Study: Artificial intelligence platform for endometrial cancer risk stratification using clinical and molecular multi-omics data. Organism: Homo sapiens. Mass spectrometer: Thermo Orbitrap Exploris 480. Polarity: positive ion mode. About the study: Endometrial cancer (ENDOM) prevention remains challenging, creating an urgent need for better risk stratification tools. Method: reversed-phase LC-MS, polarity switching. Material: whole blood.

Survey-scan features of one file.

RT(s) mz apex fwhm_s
525 482.360 2.5e8 4
525 504.342 1.0e7 4
525 991.712 9.5e6 3
526 510.355 2.0e8 4
526 716.551 1.5e7 4
526 532.337 7.5e6 5
527 118.123 1.2e8 10
527 506.360 2.2e7 4
527 428.373 1.9e7 5
527 102.091 1.6e7 9
528 672.525 1.8e7 3
529 508.376 1.9e8 4
529 536.371 8.5e6 5
529 530.358 8.0e6 4
529 501.394 7.5e6 4
529 438.298 2.2e7 4
529 76.076 7.0e6 19
530 102.128 2.3e8 10
530 118.123 1.4e8 8
530 86.097 2.2e7 11
531 628.499 2.2e7 4
531 782.569 1.3e7 23
531 780.550 7.7e6 7
532 74.060 2.9e7 19
532 464.314 1.2e7 3
533 102.128 2.2e8 5
533 758.569 1.5e8 13
533 584.473 2.6e7 3
533 603.293 1.1e7 4
533 534.392 7.0e6 3
534 184.073 4.8e7 4
534 86.097 2.2e7 3
535 1047.735 3.2e7 3
535 540.447 2.3e7 3
537 74.060 3.2e7 3
537 88.112 5.4e7 22
537 86.097 2.5e7 9
537 721.507 9.5e6 3
538 496.421 1.5e7 3
540 524.370 1.4e9 5
540 1047.735 3.3e8 4
540 546.353 2.2e7 7
540 641.486 1.8e7 4
540 506.360 1.6e7 5
540 116.416 1.3e7 4
540 655.502 1.0e7 4
540 116.527 7.3e6 4
541 452.394 8.2e6 3
541 1073.750 7.4e6 3
543 550.387 2.5e7 5
543 780.569 1.4e7 10
543 794.585 1.1e7 10
543 391.342 1.0e7 3
543 299.139 7.1e6 3
545 482.324 3.1e7 3
545 341.305 6.9e6 4
545 663.454 6.7e7 9
545 765.578 1.1e7 9
545 750.559 9.4e6 9
545 607.391 9.4e6 9
546 724.527 7.4e6 8
547 102.128 2.7e8 5
547 116.107 5.7e7 28
547 228.196 4.6e7 3
547 193.159 7.7e6 4
548 118.123 1.6e8 6
548 764.574 1.9e7 10
549 444.380 7.6e6 3
549 781.571 7.3e6 11
549 758.569 1.7e8 9
549 784.584 8.5e7 15
549 766.575 4.6e7 4
549 721.507 3.8e7 9
549 496.340 2.8e7 9
549 834.600 2.6e7 15
549 782.569 2.2e7 4
549 732.553 1.3e7 8
549 792.590 1.3e7 4
549 546.353 1.2e7 3
549 811.603 1.1e7 4
549 235.238 9.8e6 5
549 806.567 7.4e6 3
550 72.081 9.1e6 13
550 76.076 8.6e6 22
551 118.123 1.6e8 5
551 508.376 2.1e7 5
551 100.112 8.0e6 19
551 132.138 1.6e8 49
551 90.091 8.7e6 21
552 244.191 9.5e6 3
553 538.387 1.1e7 4
555 510.392 3.7e7 5
556 536.407 8.9e6 4
556 466.329 8.7e6 3
557 521.420 3.9e7 5
557 74.060 3.9e7 20
557 75.055 7.9e6 4
557 102.128 2.9e8 8
557 503.409 1.3e7 5
559 469.388 2.0e7 4
559 433.367 1.0e7 4
559 415.356 8.6e6 5
559 562.422 7.5e6 5
562 102.128 3.2e8 6
562 74.060 4.6e7 8
562 90.091 9.6e6 16
562 100.112 8.6e6 11
562 75.055 8.2e6 10
563 88.112 7.2e7 58
563 76.076 9.5e6 13
564 74.060 4.0e7 4
567 118.122 2.0e8 15
567 810.600 3.8e7 5
567 552.402 2.7e7 4
567 703.574 2.2e7 11
567 836.613 9.1e6 10
567 788.615 8.3e6 14
567 263.270 7.3e6 7
567 563.428 7.1e6 5
568 132.138 1.9e8 3
568 794.605 9.2e7 5
568 249.254 1.3e7 7
568 72.081 1.2e7 3
568 284.295 8.3e6 3
568 617.475 8.0e6 5
568 102.128 2.9e8 5
568 557.456 1.0e7 15
569 86.097 3.3e7 20
569 577.483 2.7e7 17
569 575.467 1.8e7 7
569 593.477 7.5e6 7
569 595.493 7.5e6 14
570 74.060 4.7e7 5
571 86.097 2.9e7 6
573 74.060 4.6e7 3
573 279.232 2.0e7 13
573 559.472 1.6e7 13
574 578.486 1.1e7 17
574 86.097 3.0e7 4
574 102.091 2.3e7 64
575 768.590 4.7e7 9
578 836.616 1.1e7 8
579 76.076 8.7e6 7
579 742.574 7.3e6 7
580 74.060 5.2e7 7
580 103.131 1.9e7 4
582 810.600 1.2e8 10
584 132.138 1.7e8 11
584 118.122 1.7e8 9
584 72.081 1.0e7 5
584 76.076 8.7e6 3
584 90.091 9.3e6 9
585 103.131 1.9e7 3
587 72.081 1.1e7 3
588 132.138 2.1e8 15
588 118.122 2.1e8 11
588 116.107 8.2e7 55
588 74.060 5.2e7 23
588 338.342 4.4e7 3
588 86.097 3.5e7 5
588 72.081 1.2e7 5
588 76.076 1.0e7 8
588 90.091 1.0e7 5
591 770.605 1.0e7 7
594 90.092 8.9e6 6
594 744.590 7.8e6 7
596 854.569 1.1e7 4
596 760.585 1.6e8 9
598 118.122 1.7e8 3
598 86.097 3.3e7 7
598 90.091 9.9e6 19
599 102.091 2.0e7 28
599 72.081 1.1e7 8
600 76.076 1.1e7 9
600 734.569 8.1e6 7
601 788.607 1.1e7 19
601 778.537 8.9e6 5
602 804.553 1.6e7 11
602 72.081 1.1e7 11
603 786.600 7.4e7 19
603 76.076 1.0e7 10
604 830.569 2.2e7 6
606 132.138 1.8e8 13
606 74.060 4.7e7 5
606 86.097 3.2e7 17
606 88.112 6.1e7 7
608 531.407 3.9e7 3
608 589.461 9.9e6 3
610 116.107 7.2e7 5
610 812.616 1.2e7 11
611 754.538 1.4e7 5
613 116.107 7.6e7 3
614 118.122 1.7e8 6
614 806.569 9.8e7 6
614 88.112 7.1e7 12
614 74.060 4.8e7 6
614 429.373 1.5e7 5
614 76.076 9.1e6 13
616 132.138 1.9e8 13
616 116.107 7.8e7 26
